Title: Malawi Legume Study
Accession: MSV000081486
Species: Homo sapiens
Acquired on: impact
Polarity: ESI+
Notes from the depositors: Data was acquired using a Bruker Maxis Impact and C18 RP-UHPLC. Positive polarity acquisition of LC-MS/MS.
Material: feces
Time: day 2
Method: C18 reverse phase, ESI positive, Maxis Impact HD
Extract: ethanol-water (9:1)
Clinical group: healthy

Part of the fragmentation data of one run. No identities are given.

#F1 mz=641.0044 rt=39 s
641.0049 / 1.00
510.5355 / 0.40
244.0764 / 0.39
539.3309 / 0.36
420.9642 / 0.34
602.0104 / 0.34
603.0219 / 0.34
229.9213 / 0.33
359.0133 / 0.30
252.9029 / 0.29
477.4233 / 0.29
250.0462 / 0.28
355.1773 / 0.28
353.0620 / 0.27
373.9690 / 0.25
395.7517 / 0.25
520.2292 / 0.25
156.0504 / 0.24

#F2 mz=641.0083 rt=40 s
641.0002 / 1.00
419.4861 / 0.31
138.0590 / 0.30
455.9918 / 0.27
478.9387 / 0.25
259.9995 / 0.24
511.9677 / 0.21
191.0419 / 0.19
339.0624 / 0.19
426.0541 / 0.19
520.1429 / 0.19
562.0048 / 0.19
328.0330 / 0.18
520.6586 / 0.18
253.0470 / 0.17
474.1887 / 0.17
296.8701 / 0.17
512.3821 / 0.17

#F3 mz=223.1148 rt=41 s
176.1066 / 1.00
158.0948 / 0.16
177.1136 / 0.09
176.0787 / 0.07
117.0575 / 0.07
143.0744 / 0.04
118.0651 / 0.04

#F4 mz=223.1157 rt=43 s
176.1073 / 1.00
119.0734 / 0.11
158.0971 / 0.09
177.1104 / 0.08
143.0719 / 0.05
129.0686 / 0.05
118.0634 / 0.04

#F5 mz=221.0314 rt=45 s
176.1061 / 1.00
158.0953 / 0.20
119.0737 / 0.15
177.1082 / 0.08
117.0708 / 0.06
129.0682 / 0.05
131.0361 / 0.05
188.0671 / 0.05
115.0499 / 0.05
140.1411 / 0.04
151.9929 / 0.04

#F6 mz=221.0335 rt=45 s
176.1056 / 1.00
177.1134 / 0.16
119.0736 / 0.15
84.9589 / 0.11
158.0971 / 0.07
198.2074 / 0.07
207.1432 / 0.07
165.0491 / 0.05
100.9905 / 0.05
178.1339 / 0.05
140.1194 / 0.05
140.1435 / 0.05
186.1535 / 0.05
203.0339 / 0.04
84.0936 / 0.04
114.0907 / 0.04
149.9958 / 0.04
172.9526 / 0.04

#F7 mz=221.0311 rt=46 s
176.1083 / 1.00
158.0924 / 0.13
221.0336 / 0.13
135.8228 / 0.13
103.0566 / 0.12
118.0652 / 0.11
214.9350 / 0.10
162.9325 / 0.10
140.1465 / 0.09
160.1083 / 0.09
177.0014 / 0.09
119.0745 / 0.09
177.0931 / 0.08
139.9988 / 0.07
180.9837 / 0.07
117.0570 / 0.06
143.0717 / 0.06

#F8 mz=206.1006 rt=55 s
188.0693 / 1.00
146.0606 / 0.27
159.0936 / 0.20
189.0744 / 0.15
144.0779 / 0.12
118.0675 / 0.10
115.0532 / 0.07
132.0829 / 0.07
170.0668 / 0.06
206.0975 / 0.05

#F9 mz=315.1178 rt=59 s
149.0591 / 1.00
150.0636 / 0.18
105.0330 / 0.14
213.0011 / 0.06
264.1400 / 0.05
149.0297 / 0.05
99.0393 / 0.05
290.0583 / 0.05
215.0481 / 0.05
211.0957 / 0.04

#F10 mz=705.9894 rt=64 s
644.0133 / 1.00
705.9954 / 0.34
645.0121 / 0.23
622.0203 / 0.14
622.0714 / 0.13
336.9523 / 0.11
560.9053 / 0.11
537.4523 / 0.10
419.4131 / 0.10
477.4163 / 0.09
641.0015 / 0.09
199.1043 / 0.09
602.0120 / 0.09
683.0363 / 0.09
474.9275 / 0.08
515.5266 / 0.08
547.8941 / 0.08
686.3940 / 0.08

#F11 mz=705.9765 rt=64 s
644.0125 / 1.00
705.9814 / 0.20
645.0228 / 0.19
643.9400 / 0.09
602.0396 / 0.08
646.0264 / 0.07
486.1162 / 0.07
622.0580 / 0.05
617.2260 / 0.05
329.3604 / 0.05
600.6522 / 0.05
392.8591 / 0.04
506.0749 / 0.04
611.9797 / 0.04
465.9402 / 0.04
394.0189 / 0.04
562.8109 / 0.04

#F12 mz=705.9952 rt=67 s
644.0109 / 1.00
645.0111 / 0.18
602.0234 / 0.15
315.6868 / 0.06
324.9977 / 0.06
260.1166 / 0.05
704.0117 / 0.05
613.9976 / 0.05
243.9325 / 0.04
307.0559 / 0.04
403.2459 / 0.04
156.0341 / 0.04

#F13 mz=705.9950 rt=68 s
644.0117 / 1.00
645.0285 / 0.14
602.0280 / 0.11
538.6611 / 0.08
580.8341 / 0.07
606.5410 / 0.07
644.0803 / 0.07
84.0789 / 0.07
438.9933 / 0.07
479.8897 / 0.07
193.9851 / 0.06
428.0428 / 0.06
433.9867 / 0.06
243.9470 / 0.06
539.5982 / 0.06
418.7818 / 0.05
434.6949 / 0.05
415.9677 / 0.05

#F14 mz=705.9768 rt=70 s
644.0112 / 1.00
645.0073 / 0.31
705.9774 / 0.17
602.0233 / 0.09
521.8838 / 0.08
642.2091 / 0.08
603.0137 / 0.07
405.3374 / 0.07
208.9639 / 0.06
282.9796 / 0.06
350.9543 / 0.06
588.9810 / 0.06
487.0938 / 0.06
257.0755 / 0.06
506.1502 / 0.06
576.4924 / 0.06
526.6185 / 0.06
568.8635 / 0.06

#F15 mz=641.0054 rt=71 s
641.0056 / 1.00
602.0209 / 0.59
363.9420 / 0.15
294.9571 / 0.15
172.9832 / 0.14
393.9551 / 0.13
533.3888 / 0.13
419.1440 / 0.12
609.0447 / 0.12
332.0751 / 0.12
428.4751 / 0.12
522.0059 / 0.12
359.0173 / 0.11
233.0344 / 0.11
416.0369 / 0.10
586.3442 / 0.10
537.9858 / 0.10
582.0110 / 0.10

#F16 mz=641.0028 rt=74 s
603.0281 / 1.00
602.0149 / 0.85
291.0656 / 0.56
286.9833 / 0.51
173.0041 / 0.47
131.9576 / 0.41
637.9954 / 0.41
406.8138 / 0.40
377.9751 / 0.38
587.2413 / 0.38
219.0184 / 0.37
339.2259 / 0.37
515.0579 / 0.35
476.0070 / 0.34
464.8536 / 0.31
583.1719 / 0.31
584.6451 / 0.31
329.9585 / 0.29

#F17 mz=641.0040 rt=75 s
641.0018 / 1.00
602.0272 / 0.85
338.0033 / 0.28
537.9978 / 0.28
455.9875 / 0.27
329.0142 / 0.26
519.4056 / 0.22
344.9396 / 0.20
373.1366 / 0.20
596.0529 / 0.18
371.9622 / 0.17
397.9738 / 0.17
577.9437 / 0.17
623.0341 / 0.17
336.1810 / 0.16
358.9610 / 0.16
527.6528 / 0.16
511.1681 / 0.15

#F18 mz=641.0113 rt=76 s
602.0206 / 1.00
499.2971 / 0.85
535.2717 / 0.85
576.5609 / 0.56
241.9574 / 0.50
288.9337 / 0.50
229.9095 / 0.48
352.0914 / 0.48
540.9948 / 0.48
360.0172 / 0.47
594.1358 / 0.47
577.4447 / 0.42
448.8641 / 0.40
581.6454 / 0.40
348.0209 / 0.39
597.9614 / 0.39
310.9699 / 0.37
622.1483 / 0.37

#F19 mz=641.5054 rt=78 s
641.5137 / 1.00
540.0444 / 0.47
498.9283 / 0.39
478.9323 / 0.37
487.0444 / 0.34
582.0236 / 0.31
606.9306 / 0.31
360.2446 / 0.28
380.2630 / 0.26
583.1213 / 0.26
337.0936 / 0.25
400.9291 / 0.25
312.9070 / 0.24
415.9683 / 0.24
419.5159 / 0.24
617.9860 / 0.23
332.9022 / 0.22
383.9707 / 0.21

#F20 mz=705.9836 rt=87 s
644.0101 / 1.00
705.9838 / 0.34
602.0248 / 0.13
644.9987 / 0.13
582.0117 / 0.10
643.9173 / 0.08
205.0754 / 0.08
86.0259 / 0.07
623.0308 / 0.07
702.2557 / 0.07
503.2484 / 0.06
86.0968 / 0.06
398.4430 / 0.06
538.6143 / 0.06
575.9711 / 0.06
383.4608 / 0.06
475.8337 / 0.06
621.9958 / 0.05

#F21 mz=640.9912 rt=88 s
602.0242 / 1.00
404.1267 / 0.51
269.9399 / 0.43
631.0148 / 0.43
249.9017 / 0.39
223.9985 / 0.37
606.4886 / 0.34
257.0303 / 0.33
452.1572 / 0.33
609.1586 / 0.33
278.0638 / 0.30
297.0806 / 0.30
462.8876 / 0.30
530.7991 / 0.30
407.1108 / 0.29
558.0082 / 0.29
335.0088 / 0.28
269.9908 / 0.27

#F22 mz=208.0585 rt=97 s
162.0549 / 1.00
163.0585 / 0.14
208.0587 / 0.10
190.0519 / 0.07
190.0328 / 0.06
134.0540 / 0.04
184.9726 / 0.04

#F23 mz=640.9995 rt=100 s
641.0026 / 1.00
602.0154 / 0.82
622.0118 / 0.50
269.9351 / 0.48
339.2564 / 0.48
540.0279 / 0.40
204.9718 / 0.33
207.0775 / 0.33
248.9833 / 0.33
266.9893 / 0.33
270.9212 / 0.33
342.9103 / 0.33
542.1376 / 0.33
562.0095 / 0.33
585.4493 / 0.33
488.9601 / 0.32
564.7138 / 0.30
197.0019 / 0.29

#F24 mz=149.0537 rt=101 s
122.0192 / 1.00
125.0145 / 0.53
77.0399 / 0.39
95.0499 / 0.37

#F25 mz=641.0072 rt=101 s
641.0005 / 1.00
602.0276 / 0.73
410.9157 / 0.43
302.8564 / 0.39
552.5074 / 0.39
136.0670 / 0.36
204.7859 / 0.35
186.0645 / 0.34
336.9454 / 0.33
510.5166 / 0.31
527.3792 / 0.31
292.9370 / 0.30
205.0578 / 0.29
618.9877 / 0.29
399.9959 / 0.28
530.9340 / 0.28
582.0264 / 0.28
622.0232 / 0.28

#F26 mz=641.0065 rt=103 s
641.0015 / 1.00
602.0219 / 0.30
622.0389 / 0.20
309.9507 / 0.19
317.3439 / 0.16
310.0725 / 0.15
481.1443 / 0.13
492.8844 / 0.13
500.0000 / 0.13
633.7290 / 0.13
385.8194 / 0.12
430.1401 / 0.12
365.1224 / 0.12
267.9439 / 0.12
264.9062 / 0.11
115.0380 / 0.11
408.8561 / 0.11
601.9605 / 0.11

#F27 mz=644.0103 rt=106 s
644.0114 / 1.00
641.0051 / 0.15
602.0208 / 0.05
622.0356 / 0.05
641.5017 / 0.05
642.0078 / 0.03
401.9511 / 0.03
347.8893 / 0.03
491.3880 / 0.03
231.0287 / 0.02
336.0511 / 0.02
600.9685 / 0.02
624.4690 / 0.02
495.2405 / 0.02
542.5520 / 0.02
585.0541 / 0.02
210.9199 / 0.02
502.1992 / 0.02

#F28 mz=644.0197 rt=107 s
644.0121 / 1.00
641.0075 / 0.13
602.0250 / 0.06
640.9560 / 0.03
641.5358 / 0.03
193.1613 / 0.02
458.2142 / 0.02
467.9110 / 0.02
598.8301 / 0.02
246.9182 / 0.02
369.0070 / 0.02
407.9863 / 0.02
339.2049 / 0.02
459.1620 / 0.02
540.0095 / 0.02
641.2690 / 0.02
479.9588 / 0.02
583.4737 / 0.02

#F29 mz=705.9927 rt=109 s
644.0114 / 1.00
189.0294 / 0.10
435.9854 / 0.10
321.1024 / 0.10
645.0133 / 0.09
360.0132 / 0.09
383.0154 / 0.08
672.8226 / 0.08
167.0329 / 0.08
641.0045 / 0.08
602.0205 / 0.07
337.2131 / 0.07
559.9528 / 0.07
580.6608 / 0.07
283.0147 / 0.07
366.9256 / 0.07
423.2158 / 0.07
195.0177 / 0.07

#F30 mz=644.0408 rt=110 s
602.0253 / 1.00
641.0151 / 0.51
248.9531 / 0.31
289.9400 / 0.31
514.5112 / 0.29
407.4203 / 0.28
450.1243 / 0.28
443.0112 / 0.28
300.9190 / 0.25
279.9276 / 0.23
464.8868 / 0.23
341.7910 / 0.22
517.5358 / 0.22
538.0209 / 0.22
446.4884 / 0.21
508.2847 / 0.20
622.0204 / 0.20
337.1208 / 0.19

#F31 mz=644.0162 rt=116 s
644.0129 / 1.00
641.0011 / 0.18
602.0155 / 0.08
641.5038 / 0.04
366.1389 / 0.03
582.0378 / 0.03
445.8383 / 0.03
210.0667 / 0.03
599.5902 / 0.03
475.2268 / 0.03
429.1973 / 0.03
490.1394 / 0.02
546.2309 / 0.02
354.9655 / 0.02
357.9922 / 0.02
501.9969 / 0.02
540.0114 / 0.02
573.9064 / 0.02

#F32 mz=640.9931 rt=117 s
602.0449 / 1.00
519.1073 / 0.47
144.0657 / 0.36
547.0665 / 0.36
450.9026 / 0.35
205.1001 / 0.33
458.0482 / 0.30
435.0775 / 0.29
582.0149 / 0.29
229.9141 / 0.27
407.1725 / 0.27
312.9323 / 0.26
445.8104 / 0.26
559.7576 / 0.26
602.9435 / 0.26
630.8196 / 0.26
204.0873 / 0.25
601.8495 / 0.25

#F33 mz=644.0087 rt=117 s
644.0121 / 1.00
641.0041 / 0.14
641.5014 / 0.05
602.0203 / 0.04
391.0016 / 0.03
640.9169 / 0.02
477.0051 / 0.02
263.0215 / 0.02
331.2906 / 0.02
551.9926 / 0.02
165.9416 / 0.02
573.0679 / 0.02
583.0290 / 0.02
262.9524 / 0.02
482.1149 / 0.02
601.9520 / 0.02
626.1889 / 0.02
388.2153 / 0.02

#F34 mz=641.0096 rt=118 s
641.0042 / 1.00
604.5568 / 0.36
602.0228 / 0.34
502.3953 / 0.25
597.9660 / 0.23
393.9666 / 0.21
539.9808 / 0.21
507.2245 / 0.20
544.7028 / 0.20
603.0231 / 0.20
313.9572 / 0.19
542.7943 / 0.19
310.9953 / 0.18
329.9578 / 0.18
638.9809 / 0.18
192.0718 / 0.18
453.8483 / 0.17
529.0347 / 0.17

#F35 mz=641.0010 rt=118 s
641.0062 / 1.00
602.0148 / 0.89
622.0162 / 0.48
582.0199 / 0.46
460.1581 / 0.40
468.9279 / 0.37
293.9925 / 0.35
298.9915 / 0.32
579.9434 / 0.31
310.9998 / 0.30
438.8568 / 0.30
583.0317 / 0.28
248.0210 / 0.26
310.1059 / 0.26
341.1279 / 0.26
529.7953 / 0.26
605.0867 / 0.26
297.9806 / 0.25

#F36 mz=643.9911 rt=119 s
640.9991 / 1.00
641.5088 / 0.31
418.8671 / 0.17
602.0232 / 0.17
621.9929 / 0.17
514.5932 / 0.16
571.6986 / 0.16
506.0432 / 0.16
276.1091 / 0.15
547.3154 / 0.15
369.9449 / 0.14
361.0150 / 0.13
453.9881 / 0.13
590.0900 / 0.13
309.9487 / 0.12
459.9993 / 0.12
622.0320 / 0.12
323.2276 / 0.12

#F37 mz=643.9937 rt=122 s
640.9990 / 1.00
641.5139 / 0.71
602.0193 / 0.43
327.0812 / 0.38
488.9743 / 0.30
622.0277 / 0.29
517.6120 / 0.26
244.0557 / 0.25
526.7529 / 0.24
479.9805 / 0.24
484.5919 / 0.24
600.1359 / 0.23
345.2048 / 0.21
283.0018 / 0.20
597.4523 / 0.19
337.1057 / 0.19
501.9770 / 0.19
566.7658 / 0.19

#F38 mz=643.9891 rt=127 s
640.9795 / 1.00
641.5023 / 0.83
602.0128 / 0.56
311.9483 / 0.54
204.9785 / 0.44
533.6168 / 0.43
641.9689 / 0.41
544.2116 / 0.40
563.5046 / 0.40
391.9704 / 0.36
471.8118 / 0.36
543.3479 / 0.36
623.4741 / 0.36
262.9709 / 0.35
205.0896 / 0.34
384.0917 / 0.34
179.0015 / 0.32
474.6758 / 0.31

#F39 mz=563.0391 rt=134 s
293.0147 / 1.00
294.0121 / 0.19
345.0045 / 0.12
271.0338 / 0.10
314.9966 / 0.07
108.0461 / 0.06
215.0256 / 0.06
476.2821 / 0.06
311.0226 / 0.05
437.2022 / 0.05
102.0531 / 0.05
307.1157 / 0.05
308.0301 / 0.05
486.1036 / 0.05
372.9724 / 0.05
363.0176 / 0.05
528.9231 / 0.05
325.9734 / 0.04

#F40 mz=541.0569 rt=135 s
271.0312 / 1.00
156.0101 / 0.50
123.1501 / 0.18
272.0291 / 0.13
273.0392 / 0.10
307.1070 / 0.10
477.3033 / 0.08
360.8884 / 0.08
300.0510 / 0.07
98.0321 / 0.07
155.9640 / 0.06
278.9363 / 0.06
108.0398 / 0.06
208.0593 / 0.06
315.0006 / 0.06
376.1446 / 0.06
385.1101 / 0.06
272.0036 / 0.06

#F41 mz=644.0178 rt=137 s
644.0132 / 1.00
641.0053 / 0.24
602.0297 / 0.20
168.0679 / 0.13
441.1382 / 0.11
342.1171 / 0.10
424.5205 / 0.10
630.2463 / 0.10
501.0165 / 0.09
137.8958 / 0.09
144.0619 / 0.08
295.1762 / 0.08
348.0369 / 0.08
353.9476 / 0.08
211.0349 / 0.08
482.5803 / 0.08
502.5959 / 0.08
621.4221 / 0.08

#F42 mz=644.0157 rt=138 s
644.0082 / 1.00
640.9985 / 0.12
602.0182 / 0.12
603.0239 / 0.07
459.0402 / 0.07
283.0981 / 0.05
582.0110 / 0.05
453.1837 / 0.05
157.1026 / 0.05
316.0298 / 0.04
425.9772 / 0.04
465.0382 / 0.04
642.0151 / 0.04
495.3142 / 0.04
166.0798 / 0.04
231.0686 / 0.04
409.0663 / 0.04
576.9507 / 0.04

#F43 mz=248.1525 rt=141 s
248.1518 / 1.00
225.0887 / 0.82
155.1176 / 0.48
229.2104 / 0.14
151.1297 / 0.12
113.1149 / 0.12
112.1096 / 0.12
204.1036 / 0.11
227.1467 / 0.09
131.0020 / 0.08
87.0439 / 0.08
120.0566 / 0.08
217.0458 / 0.08
113.0705 / 0.08
129.1401 / 0.08
218.1394 / 0.08
149.0112 / 0.07
203.2260 / 0.07

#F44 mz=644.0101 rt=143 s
644.0127 / 1.00
640.9961 / 0.14
602.0275 / 0.06
396.0819 / 0.06
302.9934 / 0.05
489.8284 / 0.05
493.1055 / 0.05
568.2538 / 0.05
641.4656 / 0.05
227.9659 / 0.05
436.1379 / 0.05
505.4477 / 0.04
540.0319 / 0.04
477.0999 / 0.04
186.0767 / 0.04
214.9859 / 0.04
224.9195 / 0.04
523.1072 / 0.04

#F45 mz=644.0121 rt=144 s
644.0062 / 1.00
641.0032 / 0.19
602.0303 / 0.06
641.5048 / 0.04
270.9138 / 0.04
159.0155 / 0.03
577.9012 / 0.03
564.8983 / 0.03
604.0153 / 0.03
519.0021 / 0.03
257.0009 / 0.03
572.5605 / 0.03
369.0195 / 0.03
562.1208 / 0.03
537.9975 / 0.02
549.0236 / 0.02
329.2239 / 0.02
419.6566 / 0.02

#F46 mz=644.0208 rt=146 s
644.0114 / 1.00
641.0022 / 0.15
641.5047 / 0.13
602.0307 / 0.10
603.0272 / 0.04
622.0294 / 0.04
477.5160 / 0.03
339.2284 / 0.03
451.1111 / 0.03
337.1069 / 0.03
495.4731 / 0.03
548.0869 / 0.03
247.9340 / 0.03
417.4918 / 0.03
477.9872 / 0.02
523.1484 / 0.02
454.4796 / 0.02
535.1435 / 0.02

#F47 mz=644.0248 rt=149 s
641.0083 / 1.00
641.5052 / 0.86
602.0239 / 0.46
475.1500 / 0.39
376.7820 / 0.36
449.2086 / 0.35
391.9552 / 0.33
370.0261 / 0.31
248.9123 / 0.30
452.1147 / 0.29
313.2071 / 0.28
330.1561 / 0.28
401.4940 / 0.28
404.9364 / 0.28
537.7820 / 0.26
181.0988 / 0.25
293.0669 / 0.25
376.9714 / 0.25

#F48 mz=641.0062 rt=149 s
602.0145 / 1.00
641.0074 / 0.80
622.0485 / 0.66
509.5062 / 0.48
337.1094 / 0.43
246.9257 / 0.38
582.0233 / 0.38
551.9631 / 0.37
638.1292 / 0.35
167.1196 / 0.34
276.1764 / 0.33
145.9981 / 0.32
292.0851 / 0.32
361.1163 / 0.32
423.9168 / 0.32
462.2289 / 0.32
215.1451 / 0.30
586.1960 / 0.29

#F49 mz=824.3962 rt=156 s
138.0548 / 1.00
366.1361 / 0.81
204.0849 / 0.58
512.2042 / 0.38
168.0690 / 0.26
771.4584 / 0.21
670.3432 / 0.19
126.0593 / 0.16
169.0680 / 0.16
368.1414 / 0.15
199.1140 / 0.15
545.3035 / 0.13
186.0653 / 0.13
517.0386 / 0.13
621.1426 / 0.12
509.2863 / 0.12
126.0350 / 0.12
224.9232 / 0.11

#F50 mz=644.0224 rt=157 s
641.0088 / 1.00
602.0394 / 0.24
369.0493 / 0.19
602.1973 / 0.19
392.1093 / 0.17
325.0754 / 0.17
333.9355 / 0.17
622.0194 / 0.17
339.0116 / 0.16
446.1191 / 0.16
135.0009 / 0.16
583.0095 / 0.15
424.4373 / 0.15
542.0047 / 0.15
640.8846 / 0.15
169.0729 / 0.14
465.1140 / 0.14
509.5196 / 0.14

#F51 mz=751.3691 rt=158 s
366.1366 / 1.00
138.0542 / 0.73
168.0656 / 0.55
204.0874 / 0.47
199.1098 / 0.34
367.1405 / 0.30
622.0312 / 0.29
545.2961 / 0.28
144.0659 / 0.22
186.0765 / 0.18
126.0532 / 0.18
139.0565 / 0.15
171.1120 / 0.14
205.0894 / 0.14
528.2753 / 0.13
670.8423 / 0.13
368.1451 / 0.12
181.0993 / 0.11

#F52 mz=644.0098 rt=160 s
644.0098 / 1.00
641.0049 / 0.31
602.0201 / 0.18
641.5241 / 0.17
388.8879 / 0.08
518.0078 / 0.08
557.9425 / 0.07
219.1298 / 0.07
505.0120 / 0.06
501.0311 / 0.06
207.0656 / 0.06
354.1327 / 0.06
633.5978 / 0.06
321.2177 / 0.06
300.7854 / 0.06
543.0203 / 0.05
168.9483 / 0.05
562.6968 / 0.05

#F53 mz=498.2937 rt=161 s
498.2876 / 1.00
206.1161 / 0.39
128.1080 / 0.23
129.1103 / 0.13
462.3046 / 0.13
207.1227 / 0.12
496.2797 / 0.10
285.0807 / 0.10
420.1089 / 0.10
326.9765 / 0.09
217.9110 / 0.09
301.1126 / 0.09
302.0986 / 0.09
382.1377 / 0.09
229.0938 / 0.08
332.2370 / 0.08
286.0291 / 0.08
457.5417 / 0.08

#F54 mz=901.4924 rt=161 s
462.2409 / 1.00
463.2457 / 0.25
430.3093 / 0.12
558.5020 / 0.11
280.8575 / 0.11
408.0650 / 0.10
510.2032 / 0.10
597.2408 / 0.10
645.3441 / 0.09
192.1167 / 0.09
336.9274 / 0.09
683.4222 / 0.09
812.2173 / 0.09
408.2480 / 0.09
465.2506 / 0.09
787.9594 / 0.09
355.1554 / 0.08
823.3564 / 0.08

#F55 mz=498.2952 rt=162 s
498.2948 / 1.00
128.1060 / 0.44
206.1223 / 0.16
283.0995 / 0.13
350.2412 / 0.12
241.0956 / 0.11
277.1861 / 0.10
469.1634 / 0.08
145.0301 / 0.08
306.9844 / 0.08
357.2301 / 0.08
341.2411 / 0.07
452.5061 / 0.07
423.1425 / 0.07
218.0740 / 0.06
236.9206 / 0.06
115.0721 / 0.06
416.2175 / 0.06

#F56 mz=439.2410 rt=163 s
147.0443 / 1.00
206.1175 / 0.55
294.2166 / 0.46
292.2025 / 0.31
204.1008 / 0.21
277.1888 / 0.18
295.2207 / 0.09
119.0496 / 0.09
148.0460 / 0.08
276.2057 / 0.07
423.2243 / 0.07
275.1722 / 0.07
218.1174 / 0.06
205.1321 / 0.05
223.1471 / 0.05
276.1637 / 0.05
293.2051 / 0.04
350.1422 / 0.04

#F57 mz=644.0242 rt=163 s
602.0147 / 1.00
535.9698 / 0.50
641.0065 / 0.50
641.5019 / 0.50
255.1208 / 0.48
317.2067 / 0.48
347.1240 / 0.45
612.1816 / 0.44
246.9286 / 0.43
573.9521 / 0.43
153.0375 / 0.40
387.1031 / 0.40
447.1602 / 0.40
164.9177 / 0.39
311.9601 / 0.39
432.3167 / 0.39
252.9875 / 0.36
622.0377 / 0.35

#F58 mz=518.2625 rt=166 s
518.2604 / 1.00
177.0550 / 0.13
341.1093 / 0.12
373.1219 / 0.12
173.0940 / 0.12
143.1297 / 0.11
310.7527 / 0.11
370.2327 / 0.11
162.0568 / 0.10
190.0515 / 0.10
343.0382 / 0.10
394.0698 / 0.10
260.1766 / 0.09
178.0596 / 0.09
186.0651 / 0.09
341.2331 / 0.09
177.0184 / 0.08
178.1302 / 0.08

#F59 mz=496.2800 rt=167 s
496.2800 / 1.00
147.0438 / 0.44
128.1068 / 0.22
350.2434 / 0.21
206.1167 / 0.16
277.1936 / 0.14
332.2326 / 0.09
119.0490 / 0.09
351.2492 / 0.05
129.1046 / 0.05
348.2378 / 0.04
494.2625 / 0.04
255.1083 / 0.04
301.1244 / 0.04
284.0926 / 0.04
283.1088 / 0.04
379.0418 / 0.03
278.1940 / 0.03

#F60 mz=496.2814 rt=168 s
496.2798 / 1.00
494.2609 / 0.66
147.0444 / 0.62
128.1057 / 0.48
206.1162 / 0.48
301.1176 / 0.41
348.2255 / 0.36
277.1937 / 0.34
350.2440 / 0.28
204.1021 / 0.26
302.1069 / 0.21
173.1258 / 0.20
227.1196 / 0.16
283.1094 / 0.16
275.1736 / 0.16
251.0709 / 0.12
205.1085 / 0.12
129.1059 / 0.12

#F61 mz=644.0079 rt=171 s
644.0092 / 1.00
641.0009 / 0.34
455.7329 / 0.11
469.1923 / 0.07
472.0903 / 0.07
138.0556 / 0.06
473.0477 / 0.06
167.0998 / 0.06
493.0144 / 0.06
434.2526 / 0.06
541.0088 / 0.05
602.0190 / 0.05
559.6287 / 0.05
560.5289 / 0.05
322.2808 / 0.05
450.2431 / 0.05
641.9122 / 0.05
398.1230 / 0.05

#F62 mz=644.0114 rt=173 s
644.0141 / 1.00
641.0016 / 0.15
602.0215 / 0.13
487.1166 / 0.08
204.0885 / 0.06
476.1820 / 0.05
214.9600 / 0.05
162.0579 / 0.05
181.0548 / 0.05
374.0677 / 0.05
540.0170 / 0.05
641.8155 / 0.05
188.1012 / 0.05
279.1739 / 0.05
338.0145 / 0.05
359.9710 / 0.05
641.4889 / 0.04
344.1576 / 0.04

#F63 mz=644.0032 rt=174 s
644.0101 / 1.00
602.0215 / 0.13
641.0078 / 0.10
641.3007 / 0.07
579.3666 / 0.06
108.8544 / 0.05
637.3806 / 0.05
519.7837 / 0.05
641.6021 / 0.05
355.2182 / 0.04
556.9081 / 0.04
632.8210 / 0.04
582.0073 / 0.04
590.9839 / 0.04
445.1389 / 0.04
485.8712 / 0.04
358.0068 / 0.04
240.1745 / 0.04

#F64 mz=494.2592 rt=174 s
494.2650 / 1.00
147.0437 / 0.70
128.1073 / 0.47
348.2268 / 0.43
204.1021 / 0.37
177.0559 / 0.14
275.1767 / 0.13
301.1160 / 0.13
256.1031 / 0.13
349.2298 / 0.13
322.2195 / 0.08
302.1093 / 0.07
460.1155 / 0.07
330.2233 / 0.07
148.0483 / 0.06
136.0746 / 0.06
255.1132 / 0.05
129.1333 / 0.05

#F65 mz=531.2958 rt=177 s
531.3000 / 1.00
147.0426 / 0.36
529.2862 / 0.28
206.1118 / 0.26
423.2230 / 0.21
205.1051 / 0.17
394.8499 / 0.15
245.0964 / 0.14
487.2243 / 0.13
207.1179 / 0.13
483.0167 / 0.13
218.1185 / 0.12
365.8733 / 0.12
443.2818 / 0.12
483.2229 / 0.11
496.9367 / 0.11
221.0187 / 0.11
276.7620 / 0.11

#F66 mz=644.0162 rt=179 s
644.0104 / 1.00
641.0114 / 0.20
602.0329 / 0.14
641.5093 / 0.08
637.9785 / 0.05
636.2621 / 0.04
454.7362 / 0.04
324.2317 / 0.04
627.3715 / 0.04
298.2131 / 0.04
490.1041 / 0.04
498.1334 / 0.04
208.0596 / 0.04
293.2040 / 0.04
86.0951 / 0.03
155.0695 / 0.03
368.0745 / 0.03
637.6238 / 0.03

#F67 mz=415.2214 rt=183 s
415.2188 / 1.00
237.1578 / 0.36
137.0584 / 0.27
250.1431 / 0.26
220.1318 / 0.19
267.1667 / 0.15
268.1741 / 0.11
392.1877 / 0.07
399.1466 / 0.06
179.0639 / 0.06
108.0571 / 0.05
107.0489 / 0.05
145.0264 / 0.05
167.0976 / 0.05
376.0660 / 0.04
203.0155 / 0.04
168.9801 / 0.04
100.0768 / 0.04

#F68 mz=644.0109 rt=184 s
644.0134 / 1.00
641.0001 / 0.13
584.5912 / 0.07
131.0492 / 0.07
269.9370 / 0.07
417.1341 / 0.06
539.9207 / 0.06
373.1680 / 0.06
495.6520 / 0.06
438.3114 / 0.06
346.0651 / 0.05
524.6028 / 0.05
268.0227 / 0.05
296.9760 / 0.05
414.3826 / 0.05
436.1048 / 0.05
394.9121 / 0.05
338.7170 / 0.05

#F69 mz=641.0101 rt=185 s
602.0157 / 1.00
162.0538 / 0.88
393.9578 / 0.72
116.0722 / 0.68
359.9807 / 0.67
603.0121 / 0.67
224.9415 / 0.63
200.1374 / 0.60
558.6486 / 0.60
277.0636 / 0.56
603.2922 / 0.56
127.0904 / 0.54
156.0755 / 0.54
389.1501 / 0.54
479.1494 / 0.53
387.2344 / 0.51
531.2439 / 0.51
602.1556 / 0.51

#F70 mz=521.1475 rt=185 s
177.0539 / 1.00
521.1552 / 0.29
178.0584 / 0.21
145.0292 / 0.20
459.1418 / 0.10
365.6541 / 0.08
349.0837 / 0.08
169.1364 / 0.07
330.1664 / 0.07
439.0730 / 0.07
461.8603 / 0.07
255.0919 / 0.07
342.0705 / 0.07
345.1117 / 0.07
265.1611 / 0.06
150.0710 / 0.06
279.9270 / 0.06
185.0146 / 0.06

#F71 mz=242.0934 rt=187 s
242.0941 / 1.00
137.0591 / 0.33
197.0098 / 0.30
153.0972 / 0.12
214.0466 / 0.12
207.0801 / 0.10
172.0630 / 0.10
173.0562 / 0.09
171.0038 / 0.09
235.0344 / 0.08
147.0380 / 0.08
163.0066 / 0.07
198.0182 / 0.07
224.8884 / 0.07
201.0690 / 0.06
215.0299 / 0.06
238.0309 / 0.06
206.0156 / 0.06

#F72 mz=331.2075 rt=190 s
331.2101 / 1.00
329.1937 / 0.22
149.0623 / 0.16
181.0584 / 0.11
247.0176 / 0.10
227.1749 / 0.10
122.9731 / 0.10
136.0779 / 0.10
129.1077 / 0.09
241.0954 / 0.09
197.0802 / 0.09
104.0096 / 0.09
242.0243 / 0.09
284.0526 / 0.09
119.0846 / 0.08
124.0800 / 0.08
290.0818 / 0.08
261.0695 / 0.07

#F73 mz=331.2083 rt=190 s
331.2090 / 1.00
149.0611 / 0.13
273.0869 / 0.07
258.0931 / 0.07
309.0117 / 0.06
313.1295 / 0.06
265.1325 / 0.06
305.1245 / 0.06
292.0417 / 0.05
84.9436 / 0.05
89.0575 / 0.05
329.1985 / 0.05
268.9179 / 0.05
277.1899 / 0.05
210.0760 / 0.05
239.0417 / 0.05
243.0917 / 0.05
156.0775 / 0.04

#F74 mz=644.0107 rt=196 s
644.0101 / 1.00
641.0059 / 0.12
602.0320 / 0.07
628.8196 / 0.05
641.5134 / 0.05
288.0258 / 0.05
635.3140 / 0.05
635.2304 / 0.05
229.1493 / 0.04
321.1755 / 0.04
416.3189 / 0.04
599.3503 / 0.04
177.0595 / 0.04
358.8826 / 0.04
359.9465 / 0.04
373.2251 / 0.04
524.8941 / 0.04
541.9354 / 0.04
